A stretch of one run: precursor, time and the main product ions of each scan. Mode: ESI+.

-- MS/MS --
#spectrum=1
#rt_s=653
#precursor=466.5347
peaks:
109.1006 : 2
123.0392 : 2
124.0854 : 3
179.1059 : 2
223.0902 : 2
239.0846 : 3
242.2797 : 2
244.2559 : 2
267.1190 : 3
281.0998 : 2
307.1480 : 2
365.2019 : 2
405.2223 : 3
463.2359 : 2
463.2911 : 2
464.5115 : 3
466.5312 : 100

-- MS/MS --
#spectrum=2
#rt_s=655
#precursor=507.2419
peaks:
124.0851 : 9
185.0411 : 6
185.1530 : 10
192.0732 : 6
195.0980 : 10
209.0774 : 7
219.0970 : 6
237.1111 : 7
245.0617 : 9
275.0706 : 9
277.1346 : 13
305.0844 : 8
327.1742 : 53
328.1798 : 6
357.1852 : 9
387.1947 : 23
393.2929 : 6
417.2060 : 23
418.2163 : 6
447.2152 : 38
447.2621 : 6
448.2187 : 7
477.2291 : 23
478.2383 : 7
504.4480 : 6
505.2693 : 16
505.3345 : 14
507.2378 : 100

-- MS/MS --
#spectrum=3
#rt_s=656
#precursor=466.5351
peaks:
123.0428 : 4
177.0857 : 2
179.0669 : 2
179.1037 : 2
181.0824 : 3
221.1143 : 2
223.0908 : 2
233.1165 : 2
235.1280 : 2
237.1079 : 3
242.2829 : 3
277.1413 : 2
295.1522 : 2
337.1650 : 2
351.1775 : 3
464.2306 : 2
464.5137 : 5
466.5305 : 100

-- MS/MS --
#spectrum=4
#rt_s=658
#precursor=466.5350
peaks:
71.0848 : 2
177.0864 : 1
181.0841 : 2
197.0792 : 2
209.0775 : 2
223.0906 : 2
237.1084 : 4
242.2832 : 3
249.1117 : 2
250.1123 : 1
253.1410 : 2
255.1153 : 1
277.1393 : 2
279.1216 : 2
293.1668 : 2
295.1472 : 2
307.1443 : 3
319.2272 : 2
321.1630 : 1
335.1761 : 2
405.2098 : 1
407.1984 : 2
407.2300 : 2
464.2304 : 2
466.5310 : 100

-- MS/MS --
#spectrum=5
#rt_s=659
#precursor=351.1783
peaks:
121.1028 : 5
123.0418 : 4
123.0786 : 6
151.0371 : 4
181.0818 : 11
211.0874 : 5
223.0932 : 5
235.1278 : 4
237.1089 : 5
291.1177 : 5
291.1529 : 10
293.1272 : 11
294.1364 : 5
295.1509 : 6
349.1813 : 100
351.1752 : 30

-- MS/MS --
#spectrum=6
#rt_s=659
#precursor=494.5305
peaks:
123.0395 : 3
123.0820 : 2
181.0827 : 2
235.1292 : 4
253.1053 : 2
267.1185 : 3
270.2761 : 7
284.2943 : 2
289.7895 : 2
298.3112 : 5
318.7890 : 4
381.1808 : 3
447.2351 : 2
452.5276 : 3
492.5604 : 2
494.5244 : 100

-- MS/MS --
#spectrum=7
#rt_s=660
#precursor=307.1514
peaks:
80.9458 : 8
153.1274 : 5
184.8832 : 5
215.0482 : 5
251.1212 : 5
305.0840 : 5
305.1558 : 100
305.2066 : 5
307.1488 : 25

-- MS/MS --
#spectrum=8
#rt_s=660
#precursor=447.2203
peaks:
103.0374 : 7
123.0414 : 5
125.1320 : 5
155.1408 : 6
185.0415 : 6
185.1523 : 10
215.0522 : 7
223.0907 : 4
237.1495 : 4
245.0614 : 9
275.0787 : 4
297.1609 : 12
327.1746 : 99
328.1781 : 20
357.1842 : 23
387.1945 : 36
388.1985 : 9
389.2119 : 6
391.2064 : 8
417.2051 : 68
418.2089 : 7
431.2285 : 5
444.3356 : 4
445.2241 : 8
445.2995 : 7
445.3327 : 12
447.2149 : 100

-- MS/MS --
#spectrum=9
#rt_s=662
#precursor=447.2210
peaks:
99.0814 : 3
103.0372 : 6
155.1400 : 12
185.1530 : 13
201.0336 : 4
203.1029 : 4
209.0750 : 4
215.0508 : 12
245.0604 : 4
255.1143 : 3
275.0708 : 6
297.1660 : 5
327.1737 : 79
328.1809 : 12
357.1853 : 13
358.1893 : 4
387.1942 : 25
388.2032 : 6
391.2034 : 4
417.2055 : 42
418.2075 : 11
444.3434 : 3
445.2543 : 6
445.3189 : 5
447.2146 : 100

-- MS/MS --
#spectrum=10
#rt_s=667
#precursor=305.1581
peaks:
103.0377 : 27
115.9619 : 20
249.1084 : 24
275.0699 : 37
303.1421 : 100

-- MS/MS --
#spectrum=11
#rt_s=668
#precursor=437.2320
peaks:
82.9448 : 3
124.0842 : 6
165.0898 : 3
235.1219 : 3
237.1075 : 6
251.0846 : 3
267.1154 : 4
291.1546 : 5
293.1339 : 4
295.1501 : 6
321.1243 : 3
321.1628 : 3
367.1647 : 3
377.2271 : 4
379.1928 : 5
435.2181 : 16
435.3033 : 4
437.2300 : 100

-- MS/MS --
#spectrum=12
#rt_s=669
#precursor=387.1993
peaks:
69.0688 : 4
70.0747 : 3
83.0843 : 14
90.9758 : 4
99.0799 : 5
123.0422 : 4
125.1307 : 5
138.0639 : 3
155.1419 : 11
177.0908 : 3
185.1518 : 19
255.1166 : 3
297.1647 : 13
324.3204 : 6
325.2066 : 6
327.1761 : 100
328.1764 : 15
329.1837 : 5
357.1859 : 22
385.2167 : 5
385.2530 : 7
385.2892 : 8
387.1946 : 90

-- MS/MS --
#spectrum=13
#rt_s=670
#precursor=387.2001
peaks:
69.0686 : 9
83.0864 : 9
121.0574 : 4
164.0797 : 3
181.0825 : 4
185.1524 : 16
197.0757 : 3
215.0520 : 7
255.1237 : 3
297.1619 : 12
324.3161 : 3
325.2082 : 3
327.1739 : 100
328.1780 : 16
329.1718 : 3
357.1855 : 23
358.1871 : 8
385.1403 : 3
385.2501 : 3
385.2867 : 5
387.1952 : 75

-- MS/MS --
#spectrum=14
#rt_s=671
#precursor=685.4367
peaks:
117.9583 : 1
153.0020 : 1
155.0171 : 1
171.0117 : 1
181.0817 : 1
323.1441 : 1
391.3030 : 1
407.2966 : 4
408.3016 : 2
409.2971 : 1
664.5672 : 1
683.3503 : 1
683.4261 : 1
683.6284 : 1
685.4277 : 100

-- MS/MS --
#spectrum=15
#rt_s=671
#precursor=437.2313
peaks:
115.9632 : 4
124.0858 : 4
153.0525 : 4
163.0713 : 8
181.0861 : 4
193.0838 : 4
209.0816 : 5
219.1026 : 4
236.1342 : 4
237.1077 : 5
251.1229 : 5
253.1079 : 4
285.1613 : 4
328.0968 : 4
367.1690 : 4
377.1827 : 6
435.2165 : 20
435.2595 : 10
435.3464 : 5
437.2318 : 100

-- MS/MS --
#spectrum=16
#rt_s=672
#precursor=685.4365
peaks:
171.0113 : 1
407.2985 : 1
685.4276 : 100

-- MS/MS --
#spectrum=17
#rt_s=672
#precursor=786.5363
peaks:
122.0941 : 14
123.1003 : 2
124.0855 : 100
125.0882 : 6
439.2028 : 3
495.2598 : 24
496.2641 : 9
497.2680 : 2
551.3239 : 38
552.3250 : 17
553.3284 : 3
607.3848 : 42
608.3875 : 18
609.3942 : 6
663.4458 : 35
664.4493 : 19
665.4476 : 4
783.7081 : 3
784.7194 : 2

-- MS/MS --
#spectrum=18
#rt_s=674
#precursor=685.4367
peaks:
407.2959 : 1
685.4277 : 100

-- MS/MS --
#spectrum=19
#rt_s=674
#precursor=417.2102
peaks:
83.0827 : 3
125.1314 : 5
155.1423 : 4
185.1524 : 13
215.0507 : 13
245.0611 : 11
253.1394 : 3
297.1639 : 8
327.1740 : 100
328.1766 : 11
329.1752 : 6
357.1854 : 24
358.1912 : 8
359.2126 : 3
387.1948 : 36
388.2001 : 6
415.2174 : 3
415.2660 : 3

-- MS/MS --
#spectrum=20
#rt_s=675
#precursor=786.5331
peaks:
122.0945 : 21
124.0853 : 100
125.0879 : 9
439.1994 : 3
495.2601 : 28
496.2646 : 8
497.2697 : 3
551.3217 : 39
552.3235 : 16
553.3289 : 4
607.3840 : 42
608.3862 : 20
609.3915 : 5
663.4447 : 36
664.4485 : 19
665.4547 : 5
783.7003 : 2

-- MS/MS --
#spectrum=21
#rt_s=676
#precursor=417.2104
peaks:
69.0716 : 6
83.0854 : 3
93.9674 : 3
185.0381 : 4
185.1503 : 15
186.1567 : 4
215.0489 : 8
245.0612 : 4
297.1638 : 9
321.1439 : 3
327.1730 : 100
328.1770 : 26
357.1819 : 18
358.1922 : 7
359.1723 : 4
387.1947 : 35
388.1938 : 9
415.2015 : 4
415.2796 : 5

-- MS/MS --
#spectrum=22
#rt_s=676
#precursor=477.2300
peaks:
123.0400 : 3
185.1526 : 2
215.0507 : 4
235.1284 : 2
245.0590 : 3
275.0689 : 5
327.1717 : 18
328.1737 : 3
357.1796 : 5
387.1956 : 11
417.2041 : 14
447.2156 : 12
448.2160 : 3
475.2501 : 3
475.3205 : 100
477.2251 : 27

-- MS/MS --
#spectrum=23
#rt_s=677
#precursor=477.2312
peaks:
123.0407 : 2
185.1482 : 3
215.0488 : 3
245.0629 : 4
327.1762 : 16
328.1772 : 3
357.1849 : 3
387.1958 : 4
417.2043 : 6
447.2170 : 10
448.2194 : 4
475.2554 : 4
475.3207 : 100
477.2254 : 23

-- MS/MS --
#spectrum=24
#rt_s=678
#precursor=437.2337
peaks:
121.0610 : 2
123.0402 : 4
147.0005 : 3
191.0646 : 3
195.0894 : 2
203.1046 : 3
209.0758 : 5
251.0870 : 3
263.1214 : 3
267.1201 : 3
277.1331 : 3
321.1366 : 3
377.1848 : 3
377.2221 : 3
377.2587 : 2
379.1635 : 2
381.1820 : 3
435.2159 : 15
435.3123 : 5
437.2312 : 100

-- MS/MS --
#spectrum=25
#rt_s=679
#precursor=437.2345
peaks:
123.0394 : 4
163.0721 : 4
169.0427 : 3
193.0812 : 4
205.0782 : 2
209.0755 : 4
235.1286 : 4
267.1151 : 5
277.1434 : 5
307.1520 : 3
379.1953 : 4
435.2111 : 14
435.2920 : 5
437.2301 : 100

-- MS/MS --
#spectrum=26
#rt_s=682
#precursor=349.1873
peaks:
123.0390 : 53
251.1244 : 62
289.1419 : 34
291.1160 : 60
291.1479 : 63
293.1344 : 65
293.1724 : 40
347.1336 : 60
347.1768 : 100
347.2496 : 44

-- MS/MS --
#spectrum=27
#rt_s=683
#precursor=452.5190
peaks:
184.1307 : 1
195.0967 : 2
209.0756 : 2
221.0775 : 1
228.2670 : 3
256.2940 : 2
277.1357 : 1
281.1322 : 1
387.1929 : 2
391.2318 : 1
433.2124 : 1
450.2356 : 2
450.2912 : 1
452.5141 : 100

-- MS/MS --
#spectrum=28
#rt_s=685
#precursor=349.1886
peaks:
163.0744 : 25
181.0795 : 22
193.0816 : 37
201.0118 : 23
235.0871 : 23
235.1282 : 25
237.1071 : 28
289.1369 : 30
291.1191 : 21
291.1530 : 59
293.1337 : 100
347.1227 : 21
347.1764 : 92

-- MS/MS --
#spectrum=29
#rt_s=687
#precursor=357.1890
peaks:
69.0690 : 6
83.0845 : 10
112.0765 : 4
119.0829 : 7
155.1409 : 4
165.1259 : 5
185.1510 : 8
297.1627 : 6
327.1727 : 100
328.1761 : 17
329.1818 : 5
355.1825 : 12
355.2430 : 5
355.2763 : 6

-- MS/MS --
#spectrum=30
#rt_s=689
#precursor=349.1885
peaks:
191.0699 : 26
191.1006 : 34
283.1474 : 23
291.1472 : 58
293.1340 : 86
331.1739 : 32
333.1584 : 26
347.1707 : 100
347.2085 : 37
347.2527 : 43

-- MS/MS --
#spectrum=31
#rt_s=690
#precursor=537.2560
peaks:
103.0373 : 6
123.0407 : 9
163.0697 : 6
177.0845 : 5
185.1505 : 8
195.0937 : 7
223.0894 : 6
235.1231 : 6
245.0607 : 10
249.1023 : 6
281.2923 : 11
282.2732 : 100
283.2764 : 18
284.2862 : 6
299.3001 : 12
311.1409 : 5
323.1368 : 5
327.1704 : 22
387.1932 : 8
389.1831 : 5
417.1986 : 17
447.2153 : 15
448.2138 : 5
477.2243 : 16
507.2331 : 18
508.2336 : 8
534.5513 : 8
535.3055 : 6

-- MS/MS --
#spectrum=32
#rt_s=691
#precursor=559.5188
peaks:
179.0658 : 99
557.4874 : 100

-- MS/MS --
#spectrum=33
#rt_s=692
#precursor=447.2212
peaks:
123.0410 : 6
125.1339 : 7
155.1437 : 4
185.0359 : 5
185.1508 : 22
215.0472 : 8
245.0581 : 12
297.1638 : 4
327.1737 : 100
328.1834 : 13
357.1801 : 25
358.1892 : 4
385.2284 : 5
387.1935 : 62
388.1955 : 8
389.3014 : 5
417.2026 : 62
418.2099 : 18
445.2112 : 7
445.2498 : 10
445.3176 : 8
445.3617 : 5

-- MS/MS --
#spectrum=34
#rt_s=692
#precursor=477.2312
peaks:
83.0848 : 6
103.0367 : 9
185.1511 : 31
215.0491 : 11
225.1054 : 6
245.0592 : 22
249.1095 : 7
275.0614 : 6
284.3265 : 7
297.1626 : 9
305.0746 : 6
327.1723 : 76
328.1762 : 21
357.1820 : 15
387.1966 : 34
388.1981 : 13
389.1990 : 5
417.2040 : 44
417.2457 : 9
418.2116 : 12
418.9835 : 6
419.2061 : 11
447.2121 : 62
448.2147 : 16
449.2328 : 6
474.3400 : 7
475.2435 : 6
475.3184 : 100

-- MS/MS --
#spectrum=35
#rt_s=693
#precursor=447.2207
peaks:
83.0841 : 4
90.9763 : 4
103.0385 : 5
125.1288 : 4
155.1420 : 5
185.0391 : 8
185.1503 : 21
205.1198 : 4
215.0473 : 12
237.1389 : 4
245.0577 : 13
275.0652 : 8
289.1418 : 5
297.1619 : 5
327.1722 : 91
328.1724 : 21
331.1862 : 4
357.1860 : 18
358.1881 : 9
387.1931 : 44
388.1991 : 11
389.2076 : 5
391.2125 : 5
417.2029 : 55
418.2041 : 17
445.2223 : 9
445.3224 : 9
447.2151 : 100

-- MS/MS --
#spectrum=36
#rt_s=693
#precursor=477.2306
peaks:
121.0592 : 7
123.0393 : 13
137.0553 : 8
185.0378 : 9
185.1550 : 13
215.0463 : 11
237.1042 : 10
245.0609 : 13
263.1561 : 8
275.0679 : 12
297.1615 : 20
327.1742 : 82
328.1761 : 11
357.1833 : 25
387.1946 : 34
388.1956 : 14
405.1804 : 8
417.1995 : 64
418.2090 : 25
447.2104 : 100
448.2168 : 10
474.3445 : 10
474.3971 : 9
475.2261 : 10
475.3209 : 80
475.4091 : 10

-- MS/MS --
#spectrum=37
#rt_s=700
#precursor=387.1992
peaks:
69.0715 : 3
83.0840 : 6
91.0525 : 3
123.0405 : 3
123.1136 : 6
125.1301 : 5
155.1420 : 5
181.0835 : 5
185.1516 : 8
198.0788 : 3
215.0483 : 5
255.1141 : 4
297.1621 : 6
298.1624 : 4
324.3212 : 4
325.2074 : 5
327.1718 : 100
328.1740 : 15
329.1765 : 3
331.1863 : 3
357.1802 : 22
385.2473 : 8
385.2883 : 10

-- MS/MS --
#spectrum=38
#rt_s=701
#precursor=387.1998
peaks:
69.0695 : 5
83.0835 : 4
123.0395 : 2
123.0786 : 2
125.1308 : 6
155.1407 : 2
181.0798 : 4
183.0620 : 3
185.1506 : 9
197.0713 : 3
215.0509 : 3
255.1181 : 4
283.1465 : 3
297.1643 : 6
317.0794 : 3
324.3212 : 5
325.2069 : 3
325.3172 : 3
327.1719 : 100
328.1755 : 15
357.1800 : 18
385.2274 : 3
385.2907 : 10
387.1945 : 59

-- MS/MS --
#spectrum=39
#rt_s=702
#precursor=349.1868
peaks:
179.0630 : 20
237.1095 : 15
289.1331 : 18
291.1189 : 15
291.1521 : 51
293.1308 : 74
347.1698 : 100
347.2559 : 20

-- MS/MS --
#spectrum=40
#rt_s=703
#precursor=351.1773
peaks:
90.9746 : 8
132.9843 : 6
179.0627 : 7
191.0677 : 5
193.0772 : 11
235.0916 : 12
235.1269 : 8
237.1048 : 7
268.0556 : 5
275.1302 : 7
291.1143 : 6
291.1525 : 17
293.1310 : 24
293.1693 : 6
295.1418 : 6
349.1798 : 100
349.2391 : 8
351.1729 : 31

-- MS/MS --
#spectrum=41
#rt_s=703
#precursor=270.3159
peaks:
86.0583 : 13
132.9887 : 12
186.2183 : 100
230.1379 : 24
254.2355 : 13

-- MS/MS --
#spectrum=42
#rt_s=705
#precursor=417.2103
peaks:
69.0708 : 3
84.0873 : 3
123.0422 : 3
155.1400 : 7
165.1223 : 3
185.0383 : 4
185.1488 : 13
215.0496 : 11
237.1414 : 3
245.0525 : 5
297.1619 : 10
327.1713 : 100
328.1727 : 13
357.1810 : 20
358.1872 : 6
361.1725 : 3
387.1934 : 42
388.1969 : 18
414.3252 : 3
415.2741 : 3

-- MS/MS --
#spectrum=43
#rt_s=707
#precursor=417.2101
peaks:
69.0688 : 4
155.1390 : 3
165.1227 : 3
179.0590 : 3
185.0395 : 4
185.1523 : 16
186.1528 : 3
193.1142 : 3
209.0730 : 2
215.0462 : 7
245.0591 : 5
297.1613 : 9
327.1729 : 100
328.1751 : 12
329.1778 : 5
357.1817 : 19
358.1812 : 5
359.1768 : 3
359.2496 : 2
387.1931 : 28
388.1972 : 8
415.1815 : 3
415.2348 : 2
415.2693 : 2

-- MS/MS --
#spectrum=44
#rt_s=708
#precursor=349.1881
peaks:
179.0642 : 23
193.0813 : 35
219.0946 : 24
223.0917 : 45
293.1294 : 43
293.1651 : 23
305.1306 : 28
347.1724 : 100

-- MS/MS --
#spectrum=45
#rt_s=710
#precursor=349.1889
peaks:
123.0383 : 17
193.0774 : 22
209.0720 : 20
235.1278 : 27
237.1055 : 27
249.1426 : 16
261.1428 : 18
268.0565 : 15
291.1176 : 37
291.1517 : 23
293.1280 : 41
347.1663 : 100
347.2106 : 25
347.2512 : 31

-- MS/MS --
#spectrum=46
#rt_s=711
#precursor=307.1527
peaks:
215.0475 : 5
249.1054 : 9
251.0818 : 9
251.1231 : 8
305.1529 : 100

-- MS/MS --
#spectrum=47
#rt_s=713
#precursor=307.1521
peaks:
163.0702 : 5
221.1095 : 5
223.0963 : 5
245.0592 : 6
305.0825 : 5
305.1517 : 100
307.1487 : 16

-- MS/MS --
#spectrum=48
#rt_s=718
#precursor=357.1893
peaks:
95.0862 : 7
185.1506 : 18
189.0415 : 6
268.2934 : 9
296.2892 : 7
324.3222 : 8
327.1730 : 100
328.1747 : 11
355.1842 : 11
355.2393 : 12
355.2796 : 14

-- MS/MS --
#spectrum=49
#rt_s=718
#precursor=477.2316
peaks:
327.1730 : 6
417.2043 : 6
447.2112 : 4
475.3182 : 100

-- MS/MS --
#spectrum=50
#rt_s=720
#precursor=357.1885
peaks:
91.0539 : 5
155.1424 : 7
268.2992 : 5
296.2923 : 5
297.1630 : 17
324.3193 : 8
325.3249 : 6
327.1731 : 100
328.1751 : 15
355.1806 : 6
355.2379 : 7
355.2750 : 5
357.1866 : 31

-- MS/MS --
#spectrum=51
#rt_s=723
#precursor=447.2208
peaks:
83.0849 : 5
107.9652 : 7
125.0213 : 6
158.9620 : 7
185.1508 : 30
186.1524 : 7
191.0635 : 6
203.1020 : 6
215.0479 : 6
235.1282 : 8
245.0600 : 19
246.0640 : 8
297.1649 : 6
311.2826 : 6
327.1724 : 100
328.1801 : 18
357.1828 : 23
387.1915 : 41
388.2037 : 11
389.2031 : 6
417.2017 : 45
418.2087 : 10
444.3018 : 8
445.2124 : 9
445.2492 : 11
445.2806 : 16
445.3094 : 18
447.2142 : 86

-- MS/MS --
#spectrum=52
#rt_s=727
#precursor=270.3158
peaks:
83.0831 : 7
107.0595 : 11
124.0825 : 7
148.0848 : 17
158.1883 : 18
184.2042 : 14
186.2199 : 100
187.2222 : 11
189.1105 : 13
226.2493 : 15
230.1359 : 15
268.2596 : 10

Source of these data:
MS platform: maXis
Run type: pooled QC
Tags: mouse, enteric nervous system
